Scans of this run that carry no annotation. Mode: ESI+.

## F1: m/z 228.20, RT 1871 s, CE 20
m/z (Th) = 95.09 109.11 81.07 83.09
I(rel) = 1000 662 607 484

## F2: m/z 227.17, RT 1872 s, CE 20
m/z (Th) = 95.09 109.11 81.07
I(rel) = 1000 633 570

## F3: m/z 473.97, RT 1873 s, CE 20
m/z (Th) = 473.97 464.97
I(rel) = 1000 516

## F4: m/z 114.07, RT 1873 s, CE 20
m/z (Th) = 70.07 114.07
I(rel) = 1000 877

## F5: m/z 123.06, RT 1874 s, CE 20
m/z (Th) = 122.10
I(rel) = 1000

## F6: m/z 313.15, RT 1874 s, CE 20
m/z (Th) = 91.06 149.03 297.29
I(rel) = 1000 396 260

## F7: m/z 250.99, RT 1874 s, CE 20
m/z (Th) = 241.99 223.98 250.99 196.97
I(rel) = 1000 941 491 431

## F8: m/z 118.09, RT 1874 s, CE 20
m/z (Th) = 72.08
I(rel) = 1000

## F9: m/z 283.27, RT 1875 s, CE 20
m/z (Th) = 73.03
I(rel) = 1000

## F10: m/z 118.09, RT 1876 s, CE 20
m/z (Th) = 72.08
I(rel) = 1000

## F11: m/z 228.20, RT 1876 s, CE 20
m/z (Th) = 95.09 83.09 109.11 69.07
I(rel) = 1000 911 823 657

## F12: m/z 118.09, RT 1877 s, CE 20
m/z (Th) = 72.08 70.07
I(rel) = 1000 231

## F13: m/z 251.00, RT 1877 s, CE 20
m/z (Th) = 223.98 241.99 196.97 251.00
I(rel) = 1000 765 650 417

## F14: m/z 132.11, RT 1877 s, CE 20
m/z (Th) = 86.10
I(rel) = 1000

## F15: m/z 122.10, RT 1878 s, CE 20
m/z (Th) = 122.10
I(rel) = 1000

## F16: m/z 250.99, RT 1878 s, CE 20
m/z (Th) = 223.98 241.99 196.97 250.99
I(rel) = 1000 680 590 435

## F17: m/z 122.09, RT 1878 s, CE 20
m/z (Th) = 122.10
I(rel) = 1000

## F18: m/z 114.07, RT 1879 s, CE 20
m/z (Th) = 114.07 70.07
I(rel) = 1000 663

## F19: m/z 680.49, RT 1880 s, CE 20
m/z (Th) = 663.46 664.47 607.40 665.47
I(rel) = 1000 563 240 120

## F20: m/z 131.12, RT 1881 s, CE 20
m/z (Th) = 86.10 84.08
I(rel) = 1000 364

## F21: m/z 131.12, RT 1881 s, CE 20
m/z (Th) = 86.10
I(rel) = 1000

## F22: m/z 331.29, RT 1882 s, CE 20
m/z (Th) = 91.06 149.03
I(rel) = 1000 534

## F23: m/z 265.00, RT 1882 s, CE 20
m/z (Th) = 250.99 223.98 241.99 251.99 196.97
I(rel) = 1000 667 543 306 190

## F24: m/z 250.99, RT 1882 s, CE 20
m/z (Th) = 223.98 241.99 196.97 250.99
I(rel) = 1000 820 553 415

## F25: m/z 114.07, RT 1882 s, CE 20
m/z (Th) = 114.07 70.07
I(rel) = 1000 919

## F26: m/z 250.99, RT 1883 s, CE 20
m/z (Th) = 223.98 196.97 241.99 250.99
I(rel) = 1000 660 594 474

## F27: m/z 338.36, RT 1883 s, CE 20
m/z (Th) = 90.06 338.35
I(rel) = 1000 667

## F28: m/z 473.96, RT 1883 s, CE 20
m/z (Th) = 473.97 464.96
I(rel) = 1000 703

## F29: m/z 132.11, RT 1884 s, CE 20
m/z (Th) = 86.10
I(rel) = 1000

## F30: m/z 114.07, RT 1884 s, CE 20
m/z (Th) = 70.07 114.07
I(rel) = 1000 768

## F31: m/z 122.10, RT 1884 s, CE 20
m/z (Th) = 122.10
I(rel) = 1000

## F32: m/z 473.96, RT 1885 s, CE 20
m/z (Th) = 473.96 464.96
I(rel) = 1000 661

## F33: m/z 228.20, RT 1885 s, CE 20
m/z (Th) = 95.09 81.07 83.09 109.11 69.07
I(rel) = 1000 463 444 414 349

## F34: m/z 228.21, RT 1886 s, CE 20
m/z (Th) = 95.09 81.07 67.06
I(rel) = 1000 866 632

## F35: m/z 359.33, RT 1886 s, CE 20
m/z (Th) = 163.08
I(rel) = 1000

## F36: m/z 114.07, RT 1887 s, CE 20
m/z (Th) = 114.07 70.07
I(rel) = 1000 979

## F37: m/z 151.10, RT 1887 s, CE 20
m/z (Th) = 150.10
I(rel) = 1000

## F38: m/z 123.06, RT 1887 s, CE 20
m/z (Th) = 122.10
I(rel) = 1000

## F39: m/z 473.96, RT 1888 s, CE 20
m/z (Th) = 473.97 464.96
I(rel) = 1000 606

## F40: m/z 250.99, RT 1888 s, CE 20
m/z (Th) = 223.98 241.99 250.99 196.97
I(rel) = 1000 767 532 489

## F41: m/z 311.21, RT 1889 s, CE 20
m/z (Th) = 91.06 149.03 311.21
I(rel) = 1000 333 330

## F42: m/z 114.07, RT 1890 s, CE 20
m/z (Th) = 70.07 114.07
I(rel) = 1000 951

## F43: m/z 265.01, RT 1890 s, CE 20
m/z (Th) = 250.99 223.98 241.99 251.99
I(rel) = 1000 744 583 421

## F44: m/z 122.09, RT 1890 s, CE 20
m/z (Th) = 122.10
I(rel) = 1000

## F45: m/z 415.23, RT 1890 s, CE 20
m/z (Th) = 119.09
I(rel) = 1000

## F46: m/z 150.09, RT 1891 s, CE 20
m/z (Th) = 150.10
I(rel) = 1000

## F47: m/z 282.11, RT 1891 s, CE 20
m/z (Th) = 282.11
I(rel) = 1000

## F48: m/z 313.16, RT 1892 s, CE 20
m/z (Th) = 91.06 149.03 95.09 311.21
I(rel) = 1000 563 403 384

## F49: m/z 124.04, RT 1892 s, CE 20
m/z (Th) = 122.10
I(rel) = 1000

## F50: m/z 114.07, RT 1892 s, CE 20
m/z (Th) = 114.07 70.07
I(rel) = 1000 852

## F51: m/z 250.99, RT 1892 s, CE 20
m/z (Th) = 223.98 241.99 196.97 250.99
I(rel) = 1000 645 506 444

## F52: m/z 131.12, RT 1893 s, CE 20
m/z (Th) = 86.10 131.12 89.08
I(rel) = 1000 290 244

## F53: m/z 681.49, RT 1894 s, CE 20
m/z (Th) = 663.46 664.46 607.40 665.46 608.40 551.34
I(rel) = 1000 452 179 141 130 126

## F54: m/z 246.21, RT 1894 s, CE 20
m/z (Th) = 246.21
I(rel) = 1000

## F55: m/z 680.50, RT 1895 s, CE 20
m/z (Th) = 663.46 664.47 665.47 607.40
I(rel) = 1000 591 174 173

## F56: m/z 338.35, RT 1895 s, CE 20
m/z (Th) = 90.06 338.35
I(rel) = 1000 639

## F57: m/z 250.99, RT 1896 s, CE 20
m/z (Th) = 223.98 241.99 196.97 251.00
I(rel) = 1000 651 597 546

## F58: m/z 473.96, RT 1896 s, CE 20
m/z (Th) = 473.97 464.97
I(rel) = 1000 537

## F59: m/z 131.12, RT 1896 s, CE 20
m/z (Th) = 86.10 131.12
I(rel) = 1000 239

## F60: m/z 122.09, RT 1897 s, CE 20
m/z (Th) = 122.10
I(rel) = 1000

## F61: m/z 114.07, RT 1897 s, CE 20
m/z (Th) = 114.07 70.07 114.09
I(rel) = 1000 906 563

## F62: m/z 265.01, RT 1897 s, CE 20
m/z (Th) = 250.99 223.98 241.99 251.99 98.99
I(rel) = 1000 511 486 277 178

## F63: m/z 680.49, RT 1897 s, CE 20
m/z (Th) = 663.46 664.47 607.40 608.40 665.47
I(rel) = 1000 513 173 155 136

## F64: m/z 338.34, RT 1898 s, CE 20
m/z (Th) = 338.35 90.06
I(rel) = 1000 995

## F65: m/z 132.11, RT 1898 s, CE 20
m/z (Th) = 86.10
I(rel) = 1000

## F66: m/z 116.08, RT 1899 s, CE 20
m/z (Th) = 72.08 70.07 114.07
I(rel) = 1000 365 189

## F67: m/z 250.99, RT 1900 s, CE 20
m/z (Th) = 223.98 241.99 196.97 250.99
I(rel) = 1000 750 686 423

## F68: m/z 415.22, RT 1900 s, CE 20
m/z (Th) = 119.09
I(rel) = 1000

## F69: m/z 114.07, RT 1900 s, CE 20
m/z (Th) = 114.07 70.07
I(rel) = 1000 602

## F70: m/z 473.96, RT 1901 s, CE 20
m/z (Th) = 473.97 464.97
I(rel) = 1000 632

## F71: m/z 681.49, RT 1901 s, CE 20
m/z (Th) = 663.46 664.46 607.40 608.40
I(rel) = 1000 414 239 111

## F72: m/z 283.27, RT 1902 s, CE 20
m/z (Th) = 282.11
I(rel) = 1000

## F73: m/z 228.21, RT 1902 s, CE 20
m/z (Th) = 95.09 81.07 83.09 109.11
I(rel) = 1000 452 430 428

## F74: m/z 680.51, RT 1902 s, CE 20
m/z (Th) = 663.46 664.47 607.40 665.47 608.41
I(rel) = 1000 593 199 118 106

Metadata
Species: Homo sapiens
MS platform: Bruker Impact II QqTOF
This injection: method: HILIC; SeQuant ZIC-pHILIC Column; Bruker Impact II QqTOF; clinical group: compensated NAFLD-related cirrhosis; material: serum; chromatography: HILIC; SeQuant ZIC-pHILIC Column
Project: Cirrhosis-related metabolomics study
